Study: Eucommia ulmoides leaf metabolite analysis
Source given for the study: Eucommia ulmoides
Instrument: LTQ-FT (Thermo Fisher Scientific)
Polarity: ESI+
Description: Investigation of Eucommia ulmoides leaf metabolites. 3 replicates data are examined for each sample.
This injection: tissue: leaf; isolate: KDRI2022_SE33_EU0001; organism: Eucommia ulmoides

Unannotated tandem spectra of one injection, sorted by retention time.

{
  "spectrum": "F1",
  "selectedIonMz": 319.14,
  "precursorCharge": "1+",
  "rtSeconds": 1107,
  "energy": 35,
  "ms2": [[157.08, 100], [158.07, 2], [185.11, 6]]
}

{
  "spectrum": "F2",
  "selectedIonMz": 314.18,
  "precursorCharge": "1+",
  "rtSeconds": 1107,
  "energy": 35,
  "ms2": [[117.19, 2], [135.08, 100], [296.60, 24]]
}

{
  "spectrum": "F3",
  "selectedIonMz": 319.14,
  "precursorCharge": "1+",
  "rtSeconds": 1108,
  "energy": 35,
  "ms2": [[157.10, 100], [185.16, 6], [199.21, 3]]
}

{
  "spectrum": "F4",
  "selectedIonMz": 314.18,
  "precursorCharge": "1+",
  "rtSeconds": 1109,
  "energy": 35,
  "ms2": [[135.06, 100], [295.92, 4], [296.79, 22]]
}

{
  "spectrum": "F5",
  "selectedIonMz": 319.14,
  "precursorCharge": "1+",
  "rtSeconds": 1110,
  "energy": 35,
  "ms2": [[157.14, 100], [185.13, 9]]
}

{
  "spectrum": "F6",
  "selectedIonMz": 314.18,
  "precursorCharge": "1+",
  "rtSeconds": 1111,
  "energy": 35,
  "ms2": [[117.22, 2], [135.16, 100], [248.04, 4], [271.91, 2], [286.12, 5], [295.70, 2], [296.73, 23]]
}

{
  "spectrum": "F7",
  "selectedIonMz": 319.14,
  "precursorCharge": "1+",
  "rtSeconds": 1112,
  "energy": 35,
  "ms2": [[157.17, 100], [165.20, 4], [175.03, 2], [185.02, 5]]
}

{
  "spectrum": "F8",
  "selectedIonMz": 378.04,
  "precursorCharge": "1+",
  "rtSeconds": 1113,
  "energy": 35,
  "ms2": [[309.94, 100]]
}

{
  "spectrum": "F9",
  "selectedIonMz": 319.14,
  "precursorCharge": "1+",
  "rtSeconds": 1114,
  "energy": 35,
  "ms2": [[157.07, 100], [158.16, 2], [165.11, 5], [175.15, 3], [185.07, 8]]
}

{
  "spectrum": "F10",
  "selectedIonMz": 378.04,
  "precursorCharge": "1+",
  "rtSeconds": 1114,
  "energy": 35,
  "ms2": [[310.00, 100]]
}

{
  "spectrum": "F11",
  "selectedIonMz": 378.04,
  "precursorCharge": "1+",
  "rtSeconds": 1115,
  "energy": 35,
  "ms2": [[309.96, 100]]
}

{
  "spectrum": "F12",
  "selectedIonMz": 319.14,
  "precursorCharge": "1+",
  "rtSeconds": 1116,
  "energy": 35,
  "ms2": [[157.06, 100], [165.05, 11], [167.12, 2], [175.06, 10], [185.12, 6], [199.12, 2]]
}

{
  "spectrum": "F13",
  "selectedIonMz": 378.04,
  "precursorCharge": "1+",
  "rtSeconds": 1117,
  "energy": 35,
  "ms2": [[309.96, 100]]
}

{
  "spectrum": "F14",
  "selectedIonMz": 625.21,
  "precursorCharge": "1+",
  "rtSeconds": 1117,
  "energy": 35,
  "ms2": [[351.14, 4], [363.14, 5], [365.20, 2], [381.14, 4], [413.33, 5], [433.21, 2], [463.19, 100], [464.17, 3], [505.17, 7], [535.16, 6], [577.20, 3], [595.24, 6], [607.27, 15]]
}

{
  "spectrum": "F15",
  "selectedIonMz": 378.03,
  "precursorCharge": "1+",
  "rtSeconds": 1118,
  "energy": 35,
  "ms2": [[309.94, 100]]
}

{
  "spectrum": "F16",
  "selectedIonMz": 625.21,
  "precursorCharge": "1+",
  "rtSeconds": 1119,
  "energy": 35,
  "ms2": [[351.20, 5], [363.08, 4], [365.27, 2], [381.26, 4], [395.24, 2], [413.22, 5], [433.28, 2], [463.15, 100], [464.20, 3], [505.16, 6], [533.25, 3], [535.19, 6], [577.21, 3], [593.40, 2], [595.24, 5], [607.34, 15]]
}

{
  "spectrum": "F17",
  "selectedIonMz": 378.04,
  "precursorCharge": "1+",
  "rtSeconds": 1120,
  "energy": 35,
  "ms2": [[310.00, 100]]
}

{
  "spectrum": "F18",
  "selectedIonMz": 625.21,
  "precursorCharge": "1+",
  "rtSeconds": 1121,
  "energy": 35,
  "ms2": [[351.17, 5], [363.13, 4], [365.19, 2], [381.17, 4], [413.31, 5], [415.18, 2], [463.18, 100], [464.19, 4], [505.27, 7], [535.22, 5], [577.17, 3], [595.25, 6], [607.26, 17]]
}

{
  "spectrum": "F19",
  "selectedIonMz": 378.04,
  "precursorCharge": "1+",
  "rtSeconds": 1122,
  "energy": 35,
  "ms2": [[309.96, 100]]
}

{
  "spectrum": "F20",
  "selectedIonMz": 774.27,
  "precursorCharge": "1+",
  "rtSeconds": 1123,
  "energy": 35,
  "ms2": [[319.15, 33], [337.08, 27], [379.09, 13], [397.16, 39], [399.08, 7], [418.99, 6], [420.19, 12], [481.19, 34], [499.21, 34], [558.22, 19], [558.93, 100], [576.05, 9], [576.82, 47], [593.64, 7], [594.32, 13], [599.14, 11], [600.20, 18], [720.28, 7], [720.95, 92], [738.26, 16], [738.96, 30], [756.31, 16]]
}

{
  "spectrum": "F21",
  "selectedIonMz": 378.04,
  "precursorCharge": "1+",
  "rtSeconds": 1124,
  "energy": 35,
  "ms2": [[309.95, 100]]
}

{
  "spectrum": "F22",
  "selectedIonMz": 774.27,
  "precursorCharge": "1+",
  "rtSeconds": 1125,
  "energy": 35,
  "ms2": [[319.16, 61], [337.01, 24], [379.08, 11], [397.02, 53], [399.13, 20], [400.25, 8], [481.15, 26], [499.20, 32], [558.69, 100], [575.94, 8], [576.88, 51], [593.13, 22], [594.24, 26], [599.18, 16], [600.21, 14], [675.35, 9], [720.10, 12], [720.93, 70], [737.83, 11], [738.81, 39], [755.35, 11], [756.23, 12]]
}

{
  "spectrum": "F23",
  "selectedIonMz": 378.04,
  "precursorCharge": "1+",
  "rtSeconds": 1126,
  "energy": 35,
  "ms2": [[309.98, 100]]
}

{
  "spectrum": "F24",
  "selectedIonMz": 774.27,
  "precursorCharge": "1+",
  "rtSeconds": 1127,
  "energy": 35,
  "ms2": [[319.11, 64], [336.97, 42], [396.94, 72], [399.13, 18], [414.93, 11], [481.12, 44], [499.16, 54], [553.66, 13], [558.06, 19], [558.91, 100], [576.18, 15], [576.90, 84], [585.97, 12], [593.15, 24], [594.22, 33], [599.08, 13], [600.22, 14], [643.02, 10], [720.86, 95], [738.55, 47], [755.29, 16], [756.32, 27]]
}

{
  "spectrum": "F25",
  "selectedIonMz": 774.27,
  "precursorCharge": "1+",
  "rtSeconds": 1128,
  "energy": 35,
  "ms2": [[319.22, 61], [337.14, 25], [379.07, 11], [397.00, 84], [399.17, 16], [414.93, 13], [420.24, 9], [481.15, 24], [499.23, 39], [558.41, 58], [559.07, 35], [576.76, 100], [585.88, 9], [593.18, 35], [594.21, 21], [599.66, 15], [643.04, 11], [720.92, 94], [738.18, 16], [738.91, 47], [755.21, 13], [756.20, 16]]
}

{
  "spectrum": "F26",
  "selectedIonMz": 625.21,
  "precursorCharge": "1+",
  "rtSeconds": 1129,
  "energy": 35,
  "ms2": [[351.12, 3], [363.11, 4], [365.28, 2], [381.20, 3], [413.16, 4], [463.17, 100], [464.16, 4], [505.17, 7], [533.17, 2], [535.18, 7], [577.20, 4], [595.21, 6], [607.21, 13]]
}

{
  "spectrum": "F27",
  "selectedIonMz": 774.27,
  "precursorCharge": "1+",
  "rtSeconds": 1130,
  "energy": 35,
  "ms2": [[319.11, 64], [337.15, 33], [379.15, 11], [396.34, 11], [396.97, 39], [398.98, 12], [414.82, 17], [481.28, 27], [499.28, 33], [558.22, 13], [558.96, 100], [576.32, 27], [576.98, 52], [586.04, 16], [593.10, 23], [594.13, 20], [599.21, 12], [720.31, 8], [720.93, 87], [738.68, 48], [755.22, 9], [756.22, 17]]
}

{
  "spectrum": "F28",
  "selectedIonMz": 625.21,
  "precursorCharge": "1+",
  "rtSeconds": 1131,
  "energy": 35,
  "ms2": [[205.15, 2], [351.17, 5], [363.10, 5], [365.09, 3], [381.16, 4], [413.23, 4], [463.20, 100], [464.25, 3], [505.25, 7], [535.17, 7], [577.21, 3], [595.21, 6], [607.23, 13]]
}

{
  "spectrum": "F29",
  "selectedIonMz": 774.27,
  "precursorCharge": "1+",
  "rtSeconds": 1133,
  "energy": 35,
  "ms2": [[319.21, 65], [336.97, 18], [379.19, 19], [397.04, 63], [397.99, 9], [398.96, 9], [426.95, 15], [481.26, 29], [499.25, 34], [558.27, 40], [558.94, 100], [576.89, 63], [586.08, 21], [593.09, 18], [594.15, 19], [599.13, 8], [611.04, 9], [720.13, 8], [720.87, 95], [738.36, 12], [738.96, 38], [756.14, 16]]
}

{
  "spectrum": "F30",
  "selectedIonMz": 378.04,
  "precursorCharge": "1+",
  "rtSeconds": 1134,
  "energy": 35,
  "ms2": [[309.98, 100]]
}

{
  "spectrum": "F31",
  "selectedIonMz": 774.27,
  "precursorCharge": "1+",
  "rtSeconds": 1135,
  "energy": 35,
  "ms2": [[319.08, 46], [337.05, 22], [379.01, 12], [397.09, 38], [400.16, 5], [414.65, 4], [481.24, 25], [499.21, 30], [558.05, 8], [558.88, 100], [576.77, 46], [585.40, 6], [586.22, 12], [593.32, 9], [594.26, 10], [643.01, 6], [675.18, 6], [720.21, 13], [720.94, 67], [738.76, 17], [755.29, 5], [755.96, 4]]
}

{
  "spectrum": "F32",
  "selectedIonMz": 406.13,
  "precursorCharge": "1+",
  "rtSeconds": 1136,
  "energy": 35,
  "ms2": [[163.16, 2], [191.05, 8], [209.07, 58], [226.92, 100], [388.70, 7]]
}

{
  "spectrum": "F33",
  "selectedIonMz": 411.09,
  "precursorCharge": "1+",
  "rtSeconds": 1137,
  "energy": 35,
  "ms2": [[185.03, 40], [203.06, 36], [205.11, 10], [231.10, 29], [249.12, 100], [367.18, 17], [393.16, 12]]
}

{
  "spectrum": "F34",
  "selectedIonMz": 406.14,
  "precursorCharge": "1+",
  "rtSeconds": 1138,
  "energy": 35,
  "ms2": [[162.99, 3], [191.11, 8], [209.05, 53], [226.93, 100], [306.18, 4], [388.58, 8]]
}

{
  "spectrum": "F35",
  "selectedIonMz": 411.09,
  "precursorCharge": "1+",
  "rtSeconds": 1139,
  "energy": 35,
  "ms2": [[185.07, 34], [203.15, 38], [205.11, 13], [231.07, 36], [249.10, 100], [367.12, 13], [393.09, 12]]
}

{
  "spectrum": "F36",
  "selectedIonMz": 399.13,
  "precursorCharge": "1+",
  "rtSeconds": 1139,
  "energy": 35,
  "ms2": [[185.12, 16], [193.16, 11], [203.07, 30], [219.06, 76], [237.12, 31], [355.28, 13], [381.22, 100]]
}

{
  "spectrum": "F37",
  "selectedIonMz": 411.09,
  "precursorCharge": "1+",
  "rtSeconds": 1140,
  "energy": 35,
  "ms2": [[185.12, 38], [203.16, 36], [205.04, 11], [231.08, 34], [249.01, 100], [367.18, 16], [393.16, 10]]
}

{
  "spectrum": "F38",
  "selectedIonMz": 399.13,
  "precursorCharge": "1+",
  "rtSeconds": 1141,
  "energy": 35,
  "ms2": [[185.15, 16], [193.19, 10], [203.06, 29], [219.07, 82], [237.15, 28], [339.13, 3], [355.21, 13], [381.11, 100]]
}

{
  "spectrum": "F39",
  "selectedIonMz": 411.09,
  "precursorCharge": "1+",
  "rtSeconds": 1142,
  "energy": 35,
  "ms2": [[185.05, 35], [203.14, 38], [205.08, 10], [231.05, 29], [249.07, 100], [367.12, 16], [393.21, 9]]
}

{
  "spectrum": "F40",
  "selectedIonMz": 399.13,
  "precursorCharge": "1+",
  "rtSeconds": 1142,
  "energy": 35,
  "ms2": [[185.13, 13], [193.13, 8], [203.08, 29], [219.05, 77], [237.19, 24], [317.54, 3], [355.19, 12], [381.23, 100]]
}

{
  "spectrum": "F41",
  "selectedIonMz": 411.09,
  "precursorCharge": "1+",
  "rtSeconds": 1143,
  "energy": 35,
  "ms2": [[185.14, 34], [203.04, 34], [205.09, 11], [231.11, 29], [249.14, 100], [367.15, 15], [393.19, 9]]
}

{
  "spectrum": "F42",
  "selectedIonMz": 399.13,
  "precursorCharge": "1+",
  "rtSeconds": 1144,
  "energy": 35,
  "ms2": [[185.04, 17], [193.22, 11], [203.16, 36], [219.08, 73], [237.03, 30], [308.54, 2], [317.50, 2], [355.23, 15], [381.19, 100]]
}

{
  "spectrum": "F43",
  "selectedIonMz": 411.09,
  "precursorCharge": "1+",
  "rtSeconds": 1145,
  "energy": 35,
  "ms2": [[185.11, 37], [203.14, 35], [205.04, 11], [231.02, 31], [249.13, 100], [367.11, 14], [393.14, 11]]
}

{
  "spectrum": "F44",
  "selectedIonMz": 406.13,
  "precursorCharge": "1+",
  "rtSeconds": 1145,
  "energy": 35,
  "ms2": [[163.15, 3], [191.05, 8], [209.02, 59], [226.94, 100], [388.67, 7]]
}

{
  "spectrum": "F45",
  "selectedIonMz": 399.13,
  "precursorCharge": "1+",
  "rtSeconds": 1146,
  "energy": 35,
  "ms2": [[185.04, 13], [193.09, 10], [203.13, 27], [219.07, 75], [237.10, 27], [308.74, 3], [317.55, 4], [355.23, 14], [381.16, 100]]
}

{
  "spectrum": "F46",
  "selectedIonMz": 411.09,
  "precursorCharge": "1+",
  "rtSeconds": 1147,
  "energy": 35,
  "ms2": [[185.12, 34], [203.15, 35], [205.13, 11], [231.05, 29], [249.11, 100], [367.09, 16], [393.08, 12]]
}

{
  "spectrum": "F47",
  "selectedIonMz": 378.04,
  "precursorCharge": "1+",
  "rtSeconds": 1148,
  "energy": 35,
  "ms2": [[309.97, 100]]
}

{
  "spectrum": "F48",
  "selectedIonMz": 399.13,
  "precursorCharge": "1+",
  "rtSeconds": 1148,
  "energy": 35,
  "ms2": [[185.13, 17], [193.20, 10], [203.05, 32], [219.06, 77], [237.04, 27], [308.69, 6], [317.19, 3], [317.80, 7], [339.09, 2], [355.13, 17], [381.11, 100]]
}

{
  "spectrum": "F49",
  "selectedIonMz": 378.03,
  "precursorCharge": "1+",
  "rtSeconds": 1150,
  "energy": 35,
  "ms2": [[309.95, 100]]
}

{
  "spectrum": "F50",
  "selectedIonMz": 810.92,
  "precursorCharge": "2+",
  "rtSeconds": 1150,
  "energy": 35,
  "ms2": [[308.20, 3], [665.90, 10], [666.58, 7], [671.54, 2], [680.08, 53], [680.96, 4], [722.62, 13], [728.15, 4], [736.59, 100], [737.43, 9], [788.08, 18], [793.17, 10], [794.06, 3], [801.70, 3], [994.47, 4], [1065.48, 8], [1066.52, 4], [1164.50, 18], [1165.55, 9], [1221.56, 8], [1222.58, 5]]
}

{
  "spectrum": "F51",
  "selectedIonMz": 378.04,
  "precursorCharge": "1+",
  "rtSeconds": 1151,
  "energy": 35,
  "ms2": [[309.98, 100]]
}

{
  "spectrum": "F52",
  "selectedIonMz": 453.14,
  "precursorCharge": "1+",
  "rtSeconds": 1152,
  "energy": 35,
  "ms2": [[139.10, 7], [165.11, 3], [265.06, 2], [273.05, 9], [277.10, 3], [283.15, 8], [291.07, 100], [295.07, 2], [296.09, 4], [301.07, 27], [312.02, 3], [313.00, 7], [315.15, 4], [319.26, 4], [320.26, 4], [321.20, 8], [333.14, 3], [357.08, 3], [393.09, 3], [407.23, 6], [417.13, 8], [435.13, 16]]
}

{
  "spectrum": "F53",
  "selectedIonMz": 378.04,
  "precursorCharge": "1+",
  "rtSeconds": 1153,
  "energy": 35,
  "ms2": [[309.95, 100]]
}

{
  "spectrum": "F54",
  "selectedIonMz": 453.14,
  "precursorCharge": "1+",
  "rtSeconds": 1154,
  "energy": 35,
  "ms2": [[139.04, 7], [151.13, 3], [165.13, 5], [265.20, 3], [273.04, 7], [283.13, 8], [291.13, 100], [295.20, 4], [296.15, 5], [301.11, 26], [312.13, 3], [313.11, 9], [315.11, 5], [321.19, 4], [333.04, 4], [357.21, 3], [371.61, 3], [391.06, 3], [399.14, 3], [407.13, 8], [417.11, 9], [435.17, 13]]
}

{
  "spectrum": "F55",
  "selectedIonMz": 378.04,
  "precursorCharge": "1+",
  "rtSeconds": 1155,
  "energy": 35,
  "ms2": [[310.00, 100]]
}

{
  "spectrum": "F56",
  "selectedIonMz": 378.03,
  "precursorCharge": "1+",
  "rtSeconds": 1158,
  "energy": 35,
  "ms2": [[309.97, 100]]
}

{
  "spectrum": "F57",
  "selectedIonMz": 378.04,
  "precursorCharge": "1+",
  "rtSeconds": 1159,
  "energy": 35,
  "ms2": [[309.96, 100]]
}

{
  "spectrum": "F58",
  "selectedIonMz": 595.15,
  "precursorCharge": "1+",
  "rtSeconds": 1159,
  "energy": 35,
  "ms2": [[229.11, 6], [247.12, 62], [271.10, 9], [282.99, 6], [289.09, 32], [301.19, 32], [307.06, 41], [382.25, 7], [383.27, 7], [399.21, 8], [409.04, 42], [415.16, 4], [425.09, 4], [427.03, 100], [433.12, 12], [434.32, 10], [443.08, 31], [451.09, 9], [469.13, 7], [547.28, 7], [564.34, 6], [577.14, 28]]
}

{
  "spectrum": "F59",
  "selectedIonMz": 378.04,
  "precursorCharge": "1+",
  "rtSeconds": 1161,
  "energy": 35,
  "ms2": [[310.00, 100]]
}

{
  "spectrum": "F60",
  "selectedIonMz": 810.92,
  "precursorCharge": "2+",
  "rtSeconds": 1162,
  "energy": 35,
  "ms2": [[308.21, 2], [665.87, 8], [666.49, 6], [680.06, 57], [681.02, 3], [722.39, 9], [723.01, 8], [727.66, 5], [736.60, 100], [737.47, 7], [787.88, 11], [788.51, 10], [792.83, 3], [793.57, 7], [801.77, 3], [994.43, 4], [1065.49, 8], [1066.52, 3], [1164.54, 18], [1165.57, 10], [1221.54, 7], [1222.56, 4]]
}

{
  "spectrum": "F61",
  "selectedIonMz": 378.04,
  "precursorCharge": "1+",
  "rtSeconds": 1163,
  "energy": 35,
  "ms2": [[310.00, 100]]
}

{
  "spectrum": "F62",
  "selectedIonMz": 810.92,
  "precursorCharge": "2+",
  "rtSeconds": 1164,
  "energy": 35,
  "ms2": [[308.19, 2], [456.23, 2], [666.08, 15], [679.89, 34], [680.52, 22], [722.69, 16], [728.03, 4], [736.60, 100], [737.45, 6], [788.14, 21], [793.12, 8], [794.03, 3], [801.61, 3], [994.44, 5], [1065.48, 8], [1066.50, 3], [1164.52, 18], [1165.55, 9], [1221.53, 7], [1222.55, 4]]
}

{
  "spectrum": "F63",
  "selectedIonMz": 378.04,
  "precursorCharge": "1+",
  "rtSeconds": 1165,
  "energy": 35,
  "ms2": [[309.98, 100]]
}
